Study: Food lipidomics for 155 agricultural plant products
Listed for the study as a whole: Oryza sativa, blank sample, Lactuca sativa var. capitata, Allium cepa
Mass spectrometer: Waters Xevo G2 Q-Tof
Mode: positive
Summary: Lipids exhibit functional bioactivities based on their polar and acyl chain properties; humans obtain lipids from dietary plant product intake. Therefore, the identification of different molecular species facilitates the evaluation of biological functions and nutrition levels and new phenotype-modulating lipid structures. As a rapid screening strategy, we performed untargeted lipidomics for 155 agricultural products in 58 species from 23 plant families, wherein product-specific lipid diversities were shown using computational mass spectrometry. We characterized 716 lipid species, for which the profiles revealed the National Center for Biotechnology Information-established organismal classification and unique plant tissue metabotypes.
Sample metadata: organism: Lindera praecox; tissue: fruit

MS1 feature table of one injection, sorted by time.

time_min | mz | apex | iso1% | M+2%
6.96 | 955.797 | 2.8e2 | - | -
6.96 | 1442.989 | 3.6e2 | - | -
6.97 | 602.547 | 1.4e3 | - | -
6.97 | 913.765 | 9.1e2 | - | -
6.97 | 1062.871 | 7.9e2 | - | -
6.97 | 392.283 | 4.3e2 | - | -
6.97 | 1440.988 | 1.1e3 | - | -
6.97 | 603.559 | 7.4e2 | - | -
6.97 | 183.147 | 3.8e2 | - | -
6.98 | 1465.984 | 6.4e2 | - | -
6.98 | 759.559 | 5.5e2 | - | -
6.98 | 169.136 | 5.4e2 | - | -
6.98 | 630.585 | 4.1e2 | - | -
6.98 | 671.456 | 3.3e2 | - | -
6.98 | 188.956 | 6.1e2 | - | -
6.98 | 190.957 | 3.7e2 | - | -
6.99 | 1443.021 | 8.6e2 | - | -
6.99 | 873.565 | 7.9e2 | - | -
6.99 | 847.299 | 7.8e2 | - | -
6.99 | 708.641 | 5.4e2 | - | -
6.99 | 734.664 | 3.9e2 | - | -
6.99 | 696.476 | 3.1e2 | - | -
6.99 | 699.488 | 3.1e2 | - | -
6.99 | 912.745 | 5.8e2 | - | -
6.99 | 536.431 | 3.7e2 | - | -
6.99 | 219.173 | 3.3e2 | - | -
6.99 | 876.709 | 1.2e3 | 67 | -
6.99 | 846.281 | 7.3e2 | - | -
6.99 | 782.551 | 7.1e2 | - | -
6.99 | 886.748 | 5.7e2 | 60 | -
6.99 | 1472.967 | 5.4e2 | - | -
6.99 | 719.450 | 5.1e2 | - | -
6.99 | 1473.930 | 3.2e2 | - | -
7.00 | 149.929 | 9.6e2 | - | -
7.00 | 846.294 | 9.1e2 | - | -
7.00 | 847.286 | 9.0e2 | - | -
7.00 | 697.484 | 8.9e2 | - | -
7.00 | 849.294 | 4.6e2 | - | -
7.00 | 279.158 | 3.2e2 | - | -
7.00 | 712.484 | 1.2e3 | - | -
7.00 | 692.517 | 7.6e2 | - | -
7.00 | 600.500 | 4.0e2 | - | -
7.00 | 1238.947 | 3.8e2 | - | -
7.00 | 782.586 | 3.0e2 | - | -
7.01 | 716.516 | 1.2e3 | - | -
7.01 | 751.667 | 4.7e2 | - | -
7.01 | 906.265 | 1.1e3 | - | -
7.01 | 697.470 | 8.1e2 | - | -
7.01 | 188.964 | 5.7e2 | - | -
7.02 | 764.706 | 1.0e3 | - | -
7.02 | 170.128 | 7.8e2 | - | -
7.02 | 750.681 | 7.2e2 | - | -
7.02 | 687.630 | 5.9e2 | - | -
7.02 | 886.760 | 5.1e2 | - | -
7.02 | 692.501 | 4.6e2 | - | -
7.02 | 1464.987 | 4.5e2 | - | -
7.02 | 792.713 | 3.7e2 | - | -
7.02 | 338.337 | 3.3e2 | - | -
7.02 | 873.579 | 9.2e2 | - | -
7.02 | 908.255 | 7.7e2 | - | -
7.02 | 846.305 | 6.9e2 | - | -
7.02 | 718.534 | 5.8e2 | - | -
7.02 | 1451.952 | 3.8e2 | - | -
7.02 | 763.687 | 3.4e2 | - | -
7.02 | 535.423 | 3.3e2 | - | -
7.02 | 129.103 | 3.1e2 | - | -
7.02 | 774.607 | 3.0e2 | - | -
7.03 | 1470.018 | 4.7e2 | - | -
7.03 | 709.623 | 3.9e2 | - | -
7.03 | 726.684 | 3.8e2 | - | -
7.03 | 137.106 | 3.1e2 | - | -
7.03 | 696.448 | 3.0e2 | - | -
7.03 | 673.477 | 8.7e2 | - | -
7.03 | 913.785 | 5.4e2 | - | -
7.03 | 736.668 | 5.6e2 | - | -
7.03 | 576.513 | 5.4e2 | - | -
7.03 | 111.091 | 5.3e2 | - | -
7.04 | 858.530 | 1.0e3 | - | -
7.04 | 839.701 | 6.9e2 | - | -
7.04 | 142.124 | 5.5e2 | - | -
7.04 | 684.656 | 4.4e2 | - | -
7.04 | 713.496 | 3.9e2 | - | -
7.04 | 762.660 | 3.7e2 | - | -
7.04 | 673.463 | 6.3e2 | - | -
7.04 | 188.956 | 5.0e2 | - | -
7.04 | 765.728 | 3.5e2 | - | -
7.04 | 685.651 | 2.9e2 | - | -
7.05 | 688.481 | 7.9e2 | - | -
7.05 | 905.729 | 6.4e2 | - | -
7.05 | 751.685 | 4.5e2 | - | -
7.05 | 886.745 | 4.4e2 | - | -
7.05 | 151.123 | 4.2e2 | - | -
7.05 | 207.162 | 3.8e2 | - | -
7.05 | 205.196 | 3.7e2 | - | -
7.05 | 907.275 | 3.4e2 | - | -
7.05 | 712.654 | 3.2e2 | - | -
7.05 | 910.236 | 3.4e2 | - | -
7.05 | 577.512 | 3.0e2 | - | -
7.06 | 839.685 | 8.1e2 | - | -
7.06 | 427.372 | 7.5e2 | - | -
7.06 | 758.573 | 6.8e2 | - | -
7.06 | 535.433 | 4.4e2 | - | -
7.06 | 750.718 | 3.3e2 | - | -
7.06 | 734.636 | 3.2e2 | - | -
7.06 | 749.617 | 1.1e3 | - | -
7.06 | 170.130 | 1.0e3 | - | -
7.06 | 727.618 | 5.9e2 | - | -
7.06 | 782.570 | 4.8e2 | - | -
7.06 | 688.594 | 3.9e2 | - | -
7.06 | 885.550 | 3.5e2 | - | -
7.07 | 391.283 | 1.5e3 | - | -
7.07 | 748.613 | 1.4e3 | - | -
7.07 | 1011.832 | 1.2e3 | - | -
7.07 | 687.623 | 8.6e2 | - | -
7.07 | 688.493 | 8.3e2 | - | -
7.07 | 169.133 | 7.0e2 | - | -
7.07 | 599.504 | 5.2e2 | - | -
7.07 | 756.554 | 4.4e2 | - | -
7.07 | 125.107 | 4.1e2 | - | -
7.07 | 891.750 | 3.8e2 | - | -
7.07 | 806.658 | 3.4e2 | - | -
7.07 | 1466.012 | 3.3e2 | - | -
7.07 | 205.190 | 3.1e2 | - | -
7.08 | 906.741 | 9.8e2 | - | -
7.08 | 1011.845 | 9.0e2 | - | -
7.08 | 1010.789 | 6.6e2 | - | -
7.08 | 1451.968 | 4.6e2 | - | -
7.08 | 170.123 | 8.0e2 | - | -
7.08 | 149.928 | 6.6e2 | - | -
7.08 | 692.514 | 3.9e2 | - | -
7.09 | 190.957 | 6.3e2 | - | -
7.09 | 397.390 | 4.3e2 | - | -
7.09 | 1012.835 | 4.3e2 | - | -
7.09 | 129.101 | 3.4e2 | - | -
7.09 | 759.582 | 2.8e2 | - | -
7.09 | 688.637 | 5.4e2 | - | -
7.09 | 728.620 | 4.9e2 | - | -
7.09 | 736.682 | 3.3e2 | - | -
7.09 | 855.526 | 1.4e3 | - | -
7.09 | 171.150 | 4.2e2 | - | -
7.09 | 713.511 | 3.9e2 | - | -
7.09 | 573.486 | 3.7e2 | - | -
7.09 | 279.162 | 2.9e2 | - | -
7.10 | 905.745 | 7.5e2 | - | -
7.10 | 907.739 | 3.9e2 | - | -
7.10 | 155.118 | 3.6e2 | - | -
7.10 | 689.507 | 5.2e2 | - | -
7.10 | 914.788 | 4.3e2 | 66 | -
7.10 | 1015.795 | 3.0e2 | - | -
7.11 | 812.650 | 1.0e3 | - | -
7.11 | 149.931 | 8.5e2 | - | -
7.11 | 167.035 | 4.2e2 | - | -
7.11 | 692.521 | 5.4e2 | - | -
7.11 | 813.680 | 4.5e2 | - | -
7.12 | 854.726 | 5.7e2 | - | -
7.12 | 671.603 | 4.9e2 | - | -
7.12 | 717.521 | 4.7e2 | - | -
7.12 | 397.381 | 4.5e2 | - | -
7.12 | 893.758 | 4.3e2 | - | -
7.12 | 139.121 | 4.2e2 | - | -
7.12 | 576.504 | 4.1e2 | - | -
7.12 | 693.455 | 3.2e2 | - | -
7.12 | 912.770 | 1.2e3 | - | -
7.12 | 1036.815 | 1.1e3 | - | -
7.12 | 147.928 | 8.7e2 | - | -
7.12 | 695.462 | 8.1e2 | - | -
7.12 | 698.474 | 3.6e2 | - | -
7.12 | 149.023 | 6.1e2 | - | -
7.13 | 857.547 | 7.9e2 | - | -
7.13 | 1036.847 | 7.1e2 | 103 | -
7.13 | 782.568 | 4.4e2 | - | -
7.13 | 1020.822 | 1.2e3 | - | -
7.13 | 768.669 | 7.7e2 | - | -
7.13 | 759.566 | 6.0e2 | - | -
7.13 | 535.426 | 3.0e2 | - | -
7.14 | 712.491 | 1.1e3 | - | -
7.14 | 814.697 | 1.0e3 | 54 | 24
7.15 | 1021.844 | 1.3e3 | - | -
7.15 | 911.640 | 8.4e2 | - | -
7.15 | 769.672 | 6.3e2 | - | -
7.15 | 149.934 | 6.2e2 | - | -
7.15 | 859.542 | 6.0e2 | 54 | -
7.15 | 760.581 | 3.3e2 | - | -
7.15 | 151.123 | 3.2e2 | - | -
7.16 | 673.485 | 8.9e2 | - | -
7.17 | 1007.814 | 1.5e3 | 46 | -
7.17 | 946.755 | 1.0e3 | 55 | 29
7.17 | 962.783 | 8.1e2 | - | -
7.17 | 920.785 | 6.3e2 | - | -
7.17 | 979.613 | 4.8e2 | - | -
7.17 | 328.317 | 3.1e2 | - | -
7.18 | 905.737 | 1.2e3 | - | -
7.18 | 600.571 | 8.2e2 | - | -
7.18 | 1469.050 | 8.0e2 | - | -
7.18 | 964.750 | 5.8e2 | - | -
7.18 | 673.476 | 5.6e2 | - | -
7.18 | 906.754 | 4.3e2 | - | -
7.18 | 170.150 | 3.3e2 | - | -
7.18 | 912.647 | 3.3e2 | - | -
7.18 | 290.281 | 3.2e2 | - | -
7.18 | 947.791 | 3.1e2 | - | -
7.18 | 699.493 | 2.8e2 | - | -
7.20 | 188.958 | 8.9e2 | - | -
7.20 | 888.766 | 5.8e2 | - | -
7.20 | 980.607 | 4.9e2 | - | -
7.20 | 906.728 | 4.4e2 | - | -
7.20 | 1444.028 | 4.3e2 | 81 | -
7.20 | 397.374 | 4.2e2 | - | -
7.20 | 697.625 | 4.1e2 | - | -
7.20 | 992.803 | 3.0e2 | - | -
7.20 | 1469.022 | 8.9e2 | 100 | 41
7.20 | 911.667 | 7.8e2 | - | -
7.20 | 965.769 | 4.4e2 | - | -
7.20 | 774.605 | 3.4e2 | - | -
7.21 | 979.779 | 4.0e2 | - | -
7.21 | 713.496 | 3.9e2 | - | -
7.22 | 149.021 | 6.6e2 | - | -
7.22 | 203.176 | 6.4e2 | - | -
7.22 | 758.582 | 4.6e2 | - | -
7.22 | 873.560 | 4.3e2 | - | -
7.22 | 895.773 | 3.1e2 | - | -
7.22 | 800.620 | 3.1e2 | - | -
7.23 | 599.500 | 5.7e2 | - | -
7.23 | 854.731 | 5.5e2 | - | -
7.23 | 1443.013 | 4.9e2 | - | -
7.23 | 199.168 | 4.6e2 | - | -
7.23 | 559.536 | 4.2e2 | - | -
7.23 | 111.090 | 3.0e2 | - | -
7.24 | 576.574 | 1.1e3 | - | -
7.24 | 695.470 | 5.3e2 | - | -
7.24 | 205.194 | 3.3e2 | - | -
7.26 | 698.670 | 8.5e2 | - | -
7.26 | 114.091 | 3.8e2 | - | -
7.26 | 392.288 | 3.8e2 | - | -
7.26 | 696.462 | 3.5e2 | - | -
7.26 | 968.810 | 3.3e2 | - | -
7.27 | 576.506 | 4.0e2 | - | -
7.27 | 906.789 | 3.1e2 | - | -
7.27 | 1036.818 | 2.8e2 | - | -
7.29 | 920.780 | 9.3e2 | - | -
7.29 | 882.759 | 2.9e2 | - | -
7.30 | 1026.322 | 1.4e3 | - | -
7.30 | 188.957 | 7.5e2 | - | -
7.31 | 881.742 | 5.4e2 | - | -
7.33 | 203.178 | 7.3e2 | - | -
7.33 | 719.469 | 5.7e2 | - | -
7.33 | 171.151 | 3.7e2 | - | -
7.33 | 711.649 | 3.3e2 | - | -
7.33 | 718.545 | 3.0e2 | - | -
7.33 | 125.106 | 2.9e2 | - | -
7.35 | 704.626 | 7.9e2 | - | -
7.35 | 887.650 | 3.0e2 | - | -
7.37 | 147.927 | 6.1e2 | - | -
7.37 | 982.814 | 5.6e2 | - | -
7.37 | 909.788 | 5.4e2 | - | -
7.37 | 869.748 | 5.2e2 | - | -
7.37 | 758.558 | 4.2e2 | - | -
7.38 | 169.134 | 8.1e2 | - | -
7.38 | 909.748 | 5.4e2 | - | -
7.38 | 937.771 | 3.5e2 | - | -
7.39 | 712.494 | 1.1e3 | - | -
7.39 | 828.704 | 7.4e2 | - | -
7.39 | 674.481 | 3.8e2 | - | -
7.40 | 139.126 | 4.9e2 | - | -
7.41 | 922.319 | 6.2e2 | - | -
7.41 | 151.127 | 3.2e2 | - | -
7.42 | 614.561 | 1.1e3 | - | -
7.42 | 816.719 | 7.8e2 | - | -
7.42 | 1023.870 | 7.7e2 | - | -
7.42 | 170.131 | 7.1e2 | - | -
7.44 | 715.508 | 1.3e3 | - | -
7.44 | 980.794 | 7.2e2 | 64 | -
7.44 | 920.334 | 6.9e2 | - | -
7.44 | 967.782 | 6.9e2 | - | -
7.44 | 1024.859 | 6.6e2 | - | -
7.44 | 688.481 | 6.2e2 | - | -
7.44 | 876.716 | 5.0e2 | - | -
7.46 | 981.620 | 1.3e3 | - | -
7.46 | 691.513 | 1.2e3 | 46 | -
7.46 | 1010.835 | 1.1e3 | 30 | -
7.46 | 972.784 | 8.6e2 | - | -
7.46 | 984.610 | 8.4e2 | - | -
7.46 | 971.777 | 7.7e2 | - | -
7.46 | 599.503 | 4.9e2 | 32 | -
7.46 | 976.808 | 4.2e2 | - | -
7.46 | 893.457 | 3.3e2 | - | -
7.50 | 147.932 | 7.9e2 | - | -
7.50 | 125.102 | 4.7e2 | - | -
7.50 | 409.384 | 4.2e2 | - | -
7.51 | 576.495 | 4.1e2 | - | -
7.51 | 885.549 | 3.0e2 | - | -
7.53 | 575.507 | 8.5e2 | - | -
7.53 | 1115.887 | 7.0e2 | - | -
7.53 | 844.708 | 5.7e2 | - | -
7.53 | 1114.879 | 4.9e2 | - | -
7.53 | 129.104 | 3.8e2 | - | -
7.54 | 916.797 | 1.1e3 | - | -
7.54 | 691.500 | 9.7e2 | 53 | -
7.54 | 188.959 | 7.0e2 | - | -
7.54 | 951.771 | 4.0e2 | - | -
7.54 | 950.802 | 3.7e2 | - | -
7.55 | 919.751 | 8.2e2 | - | -
7.55 | 716.535 | 5.3e2 | - | -
7.55 | 996.811 | 3.6e2 | 86 | -
7.55 | 338.340 | 3.0e2 | - | -
7.55 | 301.213 | 3.0e2 | - | -
7.56 | 884.759 | 1.2e3 | - | -
7.56 | 716.519 | 9.4e2 | 37 | -
7.56 | 959.797 | 5.7e2 | - | -
7.56 | 960.791 | 5.6e2 | - | -
7.56 | 844.754 | 4.3e2 | - | -
7.56 | 125.109 | 4.2e2 | - | -
7.57 | 884.770 | 1.2e3 | - | -
7.57 | 918.735 | 1.0e3 | - | -
7.57 | 427.383 | 4.6e2 | - | -
7.57 | 816.738 | 4.5e2 | - | -
7.57 | 689.492 | 3.9e2 | - | -
7.57 | 397.382 | 3.6e2 | - | -
7.57 | 674.492 | 3.5e2 | - | -
7.57 | 219.174 | 3.1e2 | - | -
7.57 | 614.556 | 5.7e2 | - | -
7.57 | 758.561 | 4.8e2 | - | -
7.57 | 719.474 | 4.1e2 | - | -
7.57 | 766.688 | 3.9e2 | - | -
7.57 | 691.507 | 1.3e3 | - | -
7.57 | 149.933 | 9.1e2 | - | -
7.57 | 693.517 | 7.4e2 | - | -
7.57 | 658.606 | 6.9e2 | - | -
7.57 | 538.452 | 6.0e2 | - | -
7.57 | 704.630 | 3.5e2 | - | -
7.57 | 700.626 | 3.4e2 | - | -
7.57 | 847.674 | 3.4e2 | - | -
7.57 | 576.508 | 3.3e2 | - | -
7.58 | 672.625 | 1.2e3 | 42 | -
7.58 | 155.119 | 3.2e2 | - | -
7.60 | 671.608 | 9.5e2 | - | -
7.60 | 149.025 | 6.4e2 | - | -
7.60 | 695.456 | 6.3e2 | - | -
7.60 | 128.108 | 5.1e2 | - | -
7.60 | 183.149 | 4.6e2 | - | -
7.60 | 873.568 | 4.5e2 | - | -
7.61 | 873.693 | 1.5e3 | - | -
7.61 | 984.820 | 1.2e3 | 67 | -
7.61 | 942.795 | 3.9e2 | - | -
7.61 | 151.122 | 3.7e2 | - | -
7.61 | 851.701 | 3.7e2 | - | -
7.61 | 999.821 | 2.9e2 | - | -
7.62 | 409.381 | 9.5e2 | - | -
7.62 | 697.487 | 6.0e2 | - | -
7.62 | 925.779 | 5.0e2 | - | -
7.62 | 889.690 | 4.6e2 | - | -
7.63 | 693.456 | 1.1e3 | - | -
7.63 | 999.871 | 4.0e2 | - | -
7.63 | 940.788 | 3.9e2 | - | -
7.63 | 279.160 | 3.6e2 | - | -
7.63 | 956.777 | 2.9e2 | - | -
7.64 | 874.695 | 1.4e3 | - | -
7.64 | 907.766 | 1.0e3 | - | -
7.64 | 906.755 | 1.0e3 | - | -
7.64 | 688.493 | 6.9e2 | - | -
7.64 | 889.660 | 6.5e2 | - | -
7.64 | 129.106 | 2.9e2 | - | -
7.66 | 939.772 | 1.2e3 | - | -
7.66 | 538.443 | 8.3e2 | - | -
7.66 | 689.505 | 6.2e2 | - | -
7.66 | 713.489 | 5.2e2 | - | -
7.66 | 599.495 | 4.6e2 | - | -
7.66 | 982.789 | 3.8e2 | - | -
7.68 | 952.787 | 6.7e2 | - | -
7.68 | 792.707 | 5.4e2 | - | -
7.72 | 1020.816 | 1.3e3 | - | -
7.72 | 950.802 | 1.2e3 | - | -
7.72 | 968.794 | 1.1e3 | 55 | -
7.72 | 893.776 | 5.3e2 | - | -
7.72 | 978.818 | 4.0e2 | - | -
7.75 | 1025.841 | 1.2e3 | - | -
7.75 | 170.131 | 9.7e2 | - | -
7.75 | 830.718 | 9.5e2 | 48 | -
7.75 | 656.594 | 8.4e2 | - | -
7.75 | 575.511 | 7.4e2 | - | -
7.75 | 974.811 | 7.0e2 | - | -
7.75 | 878.727 | 6.0e2 | - | -
7.75 | 444.371 | 3.6e2 | - | -
7.78 | 169.133 | 9.6e2 | - | -
7.78 | 818.729 | 8.9e2 | - | -
7.78 | 692.517 | 8.8e2 | - | -
7.78 | 951.771 | 8.4e2 | - | -
7.80 | 865.698 | 1.2e3 | - | -
7.80 | 190.966 | 3.9e2 | - | -
7.80 | 819.717 | 3.1e2 | - | -
7.81 | 887.701 | 8.2e2 | - | -
7.81 | 673.469 | 7.0e2 | - | -
7.81 | 997.825 | 6.0e2 | - | -
7.81 | 780.708 | 5.3e2 | - | -
7.85 | 722.647 | 6.5e2 | - | -
7.85 | 599.509 | 3.0e2 | - | -
7.87 | 151.123 | 4.0e2 | - | -
7.87 | 717.500 | 3.7e2 | - | -
7.87 | 988.848 | 3.1e2 | - | -
7.89 | 616.592 | 5.3e2 | - | -
